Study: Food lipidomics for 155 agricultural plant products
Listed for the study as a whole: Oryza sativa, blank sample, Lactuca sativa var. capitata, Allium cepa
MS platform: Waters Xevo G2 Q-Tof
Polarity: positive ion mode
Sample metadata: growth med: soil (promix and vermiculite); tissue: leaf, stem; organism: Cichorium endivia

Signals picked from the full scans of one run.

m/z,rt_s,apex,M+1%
688.487,573,5.2e2,-
463.434,573,4.4e2,-
895.574,573,4.0e2,-
279.157,573,3.7e2,-
782.575,573,3.1e2,-
872.598,573,5.7e2,-
910.645,573,4.9e2,-
1007.859,573,4.0e2,-
892.843,573,3.7e2,-
1427.376,573,3.5e2,-
820.780,573,4.3e2,-
756.545,573,4.0e2,-
207.163,574,3.4e2,-
188.958,574,9.6e2,-
819.793,574,7.7e2,-
695.467,574,4.4e2,-
819.778,574,8.5e2,-
823.723,574,4.9e2,-
695.453,574,4.2e2,60
663.620,574,3.9e2,-
697.485,574,3.9e2,-
907.538,574,3.7e2,-
299.271,574,3.2e2,-
889.831,574,3.1e2,-
859.803,574,8.7e2,-
537.446,574,7.0e2,-
716.530,574,4.4e2,-
170.129,575,1.1e3,-
1020.880,575,6.1e2,-
575.494,575,4.9e2,50
125.108,575,3.2e2,-
151.123,575,3.0e2,-
715.498,575,6.9e2,-
149.024,575,6.9e2,-
392.289,575,4.6e2,-
871.584,575,1.2e3,-
1008.896,575,7.8e2,-
712.490,576,1.2e3,-
149.929,576,8.5e2,-
673.479,576,4.0e2,-
536.429,576,1.1e3,-
715.512,576,4.9e2,-
167.032,576,3.0e2,-
190.957,576,8.7e2,-
1008.927,576,8.2e2,-
409.388,576,6.7e2,-
893.515,576,6.4e2,-
129.099,576,3.7e2,-
717.448,576,3.1e2,-
957.889,577,5.0e2,-
692.520,577,3.3e2,-
957.874,577,4.4e2,-
575.511,577,3.2e2,-
1008.873,577,4.7e2,-
695.473,577,4.6e2,-
688.498,577,4.0e2,-
872.577,577,9.4e2,-
1048.948,577,5.1e2,-
1049.938,577,3.7e2,-
820.784,578,3.6e2,-
715.500,578,5.6e2,-
716.520,578,5.2e2,-
128.109,578,4.0e2,-
171.146,578,3.0e2,-
713.484,578,3.2e2,-
871.575,578,1.1e3,-
729.971,578,7.7e2,-
1097.777,578,4.6e2,-
697.475,578,3.3e2,-
1460.977,578,3.2e2,-
279.160,579,5.2e2,-
546.519,579,4.1e2,-
1137.990,579,3.4e2,-
139.121,579,3.0e2,-
1048.938,579,6.2e2,-
575.500,579,4.5e2,-
749.630,579,3.7e2,-
129.102,579,3.6e2,-
729.979,579,2.9e2,-
714.511,580,1.1e3,-
695.463,580,4.8e2,-
671.676,580,4.0e2,-
1138.951,580,4.0e2,-
1034.897,580,3.5e2,-
689.699,580,1.4e3,-
149.933,580,7.9e2,-
893.544,580,5.8e2,-
749.608,580,4.6e2,-
169.126,580,4.2e2,-
697.484,580,3.5e2,-
1020.739,581,4.9e2,-
1136.938,581,8.9e2,-
1112.745,581,8.7e2,27
1026.812,581,4.9e2,-
690.508,582,1.4e3,-
1025.833,582,1.3e3,58
758.545,582,6.2e2,-
718.542,582,2.9e2,-
748.616,583,1.5e3,-
688.490,583,5.8e2,-
1151.983,583,4.4e2,-
1050.920,583,4.2e2,-
950.880,583,3.6e2,48
1090.924,583,7.2e2,96
1046.884,583,6.9e2,-
1035.858,583,3.6e2,-
1109.753,584,1.6e3,80
715.505,584,5.4e2,-
691.522,584,5.2e2,-
1047.918,584,4.4e2,-
279.156,584,3.8e2,-
949.872,584,3.0e2,-
716.531,584,8.4e2,-
1150.994,584,3.6e2,-
872.574,585,9.1e2,35
1047.890,585,6.5e2,-
949.846,585,5.1e2,-
1035.911,585,5.0e2,-
137.108,585,3.8e2,-
1042.801,585,3.6e2,-
1046.903,585,1.1e3,-
1121.928,585,7.9e2,-
1091.960,585,5.9e2,-
1460.975,585,3.1e2,-
391.282,586,1.2e3,-
756.560,586,4.6e2,-
1104.891,586,4.3e2,28
673.485,586,3.9e2,-
169.132,586,5.5e2,-
695.465,586,5.3e2,57
241.208,586,3.9e2,-
128.107,586,3.3e2,-
1048.895,587,9.8e2,-
190.957,588,9.4e2,-
147.931,588,8.5e2,-
715.496,588,6.0e2,-
1150.968,588,4.3e2,-
906.836,588,4.1e2,-
1090.899,589,4.4e2,-
575.502,589,3.7e2,-
1024.904,589,3.5e2,-
392.290,589,3.7e2,-
207.156,590,3.6e2,-
155.115,590,3.4e2,-
427.384,590,2.9e2,-
188.952,590,6.3e2,-
638.680,590,5.2e2,-
1110.796,590,4.6e2,-
719.469,590,3.6e2,-
149.023,591,7.6e2,-
139.124,591,4.7e2,-
695.446,591,4.1e2,-
806.797,591,4.0e2,-
183.142,591,3.8e2,-
151.126,591,3.0e2,-
537.443,591,4.4e2,-
535.420,591,4.2e2,-
1222.072,591,3.9e2,-
808.824,591,3.2e2,-
716.540,592,5.3e2,-
279.168,592,3.8e2,-
666.715,592,3.0e2,-
1053.889,592,2.9e2,-
536.439,592,8.4e2,-
894.560,592,3.4e2,-
667.722,592,3.2e2,-
714.500,592,1.4e3,-
872.539,592,3.3e2,-
397.371,593,7.3e2,-
847.802,593,3.8e2,-
183.152,593,3.5e2,-
167.032,593,3.4e2,-
758.560,593,6.0e2,-
575.498,593,4.6e2,-
690.512,593,1.4e3,-
279.158,593,4.6e2,-
449.334,593,3.3e2,-
118.087,593,4.4e2,-
892.540,593,3.7e2,-
129.101,594,5.6e2,-
199.162,594,5.0e2,-
808.810,594,4.3e2,-
1063.893,594,4.3e2,-
114.088,594,3.7e2,-
241.208,594,3.3e2,-
1054.904,594,4.2e2,-
932.896,594,3.2e2,-
871.577,595,1.4e3,-
397.379,595,9.4e2,-
209.080,595,3.0e2,-
398.388,595,3.0e2,-
1062.917,595,4.1e2,-
900.827,595,5.3e2,-
169.130,595,4.9e2,-
1056.986,595,4.5e2,49
893.573,595,3.3e2,-
1502.434,595,3.2e2,-
673.496,595,3.0e2,-
893.550,595,7.1e2,-
715.517,595,6.9e2,-
